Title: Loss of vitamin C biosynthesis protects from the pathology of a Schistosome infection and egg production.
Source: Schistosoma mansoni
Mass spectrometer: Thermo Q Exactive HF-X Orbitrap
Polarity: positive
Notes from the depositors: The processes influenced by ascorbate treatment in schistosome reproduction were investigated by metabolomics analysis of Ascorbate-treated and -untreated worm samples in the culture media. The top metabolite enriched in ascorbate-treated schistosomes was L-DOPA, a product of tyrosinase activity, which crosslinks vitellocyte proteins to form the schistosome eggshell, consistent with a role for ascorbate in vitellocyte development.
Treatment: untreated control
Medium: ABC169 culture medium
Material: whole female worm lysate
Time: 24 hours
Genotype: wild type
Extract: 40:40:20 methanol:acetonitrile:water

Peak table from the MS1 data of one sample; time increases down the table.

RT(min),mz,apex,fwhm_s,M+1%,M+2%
1.38,102.055,5.5e5,14,-,-
1.38,162.076,5.0e5,23,-,-
1.38,165.051,3.7e5,5,-,-
1.38,460.149,3.6e5,28,-,-
1.38,144.065,2.3e5,28,-,-
1.40,784.581,1.0e6,11,-,-
1.40,182.057,3.7e5,6,-,-
1.40,258.169,3.2e5,7,-,-
1.40,110.060,3.2e5,15,-,-
1.40,300.289,2.6e5,18,-,-
1.42,255.144,2.6e5,8,-,-
1.42,828.550,2.6e5,14,-,-
1.42,221.121,2.6e5,15,-,-
1.42,755.604,1.8e5,7,-,-
1.44,419.314,3.5e5,20,-,-
1.44,166.069,2.3e5,10,-,-
1.46,462.145,4.6e5,35,-,-
1.47,171.112,2.3e6,20,-,-
1.47,220.117,2.2e6,14,-,-
1.47,242.099,5.7e5,9,-,-
1.47,199.180,2.6e5,28,-,-
1.47,97.076,2.3e5,10,-,-
1.47,136.021,2.3e5,27,-,-
1.47,332.330,1.9e5,14,-,-
1.47,194.081,1.8e5,9,-,-
1.47,262.164,1.6e5,16,-,-
1.49,181.025,2.2e6,22,-,-
1.49,118.122,1.7e6,26,-,-
1.49,213.123,5.6e5,20,-,-
1.49,409.161,3.5e5,19,-,-
1.49,168.123,1.9e5,14,-,-
1.51,204.123,7.5e5,20,-,-
1.51,318.217,3.1e5,20,-,-
1.51,374.216,2.6e5,16,-,-
1.51,127.086,2.1e5,10,-,-
1.51,106.073,1.3e5,7,-,-
1.53,305.123,2.2e6,19,17,-
1.53,695.356,2.4e5,15,-,-
1.53,183.101,2.2e5,19,-,-
1.53,378.132,2.2e5,9,-,-
1.53,769.556,2.1e5,8,-,-
1.53,905.835,1.7e5,9,-,-
1.53,463.145,1.6e5,25,-,-
1.53,113.071,1.5e5,18,-,-
1.53,704.576,1.2e5,6,-,-
1.53,197.153,1.2e5,7,-,-
1.55,331.130,1.6e5,9,-,-
1.57,166.082,7.8e5,15,-,-
1.57,813.615,2.6e5,19,-,-
1.57,471.305,2.3e5,23,-,-
1.57,432.237,2.2e5,11,-,-
1.57,927.819,2.0e5,15,-,-
1.57,486.360,1.9e5,10,-,-
1.57,327.201,1.5e5,7,-,-
1.57,286.273,1.3e5,8,-,-
1.59,353.116,2.3e6,20,12,-
1.59,445.232,9.8e5,15,28,-
1.59,198.087,8.5e5,14,-,-
1.59,186.123,5.8e5,18,-,-
1.59,554.439,3.5e5,16,-,-
1.59,185.092,2.9e5,25,-,-
1.59,902.814,2.9e5,11,43,-
1.59,876.799,2.7e5,30,-,-
1.59,856.583,2.5e5,14,-,-
1.59,814.628,2.5e5,24,-,-
1.59,568.456,2.1e5,15,-,-
1.59,335.279,2.0e5,9,-,-
1.59,420.200,1.8e5,7,-,-
1.59,950.814,1.5e5,16,-,-
1.59,770.604,1.4e5,8,-,-
1.59,445.245,1.4e5,9,-,-
1.59,369.169,1.4e5,7,-,-
1.61,878.814,3.4e5,7,-,-
1.61,355.062,3.4e5,28,-,-
1.61,507.194,2.9e5,23,-,-
1.61,136.061,2.6e5,19,-,-
1.61,754.537,2.4e5,9,-,-
1.61,399.250,2.4e5,17,-,-
1.61,184.096,2.3e5,11,-,-
1.61,212.149,2.1e5,15,-,-
1.61,75.044,1.1e5,10,-,-
1.63,170.128,3.2e5,23,-,-
1.63,747.607,2.1e5,24,-,-
1.63,441.130,2.0e5,17,-,-
1.63,797.585,1.9e5,18,-,-
1.63,258.169,1.9e5,11,-,-
1.63,774.598,1.5e5,16,-,-
1.63,133.101,1.5e5,10,-,-
1.63,899.785,1.4e5,9,-,-
1.63,274.164,1.2e5,9,-,-
1.64,269.136,3.2e5,28,-,-
1.64,401.340,2.5e5,19,-,-
1.64,628.536,2.3e5,10,-,-
1.64,237.123,1.9e5,11,-,-
1.64,336.108,1.8e5,6,-,-
1.64,131.070,1.8e5,7,-,-
1.64,227.102,1.7e5,10,-,-
1.64,156.138,1.6e5,11,-,-
1.64,136.075,1.5e5,10,-,-
1.64,713.419,1.5e5,8,-,-
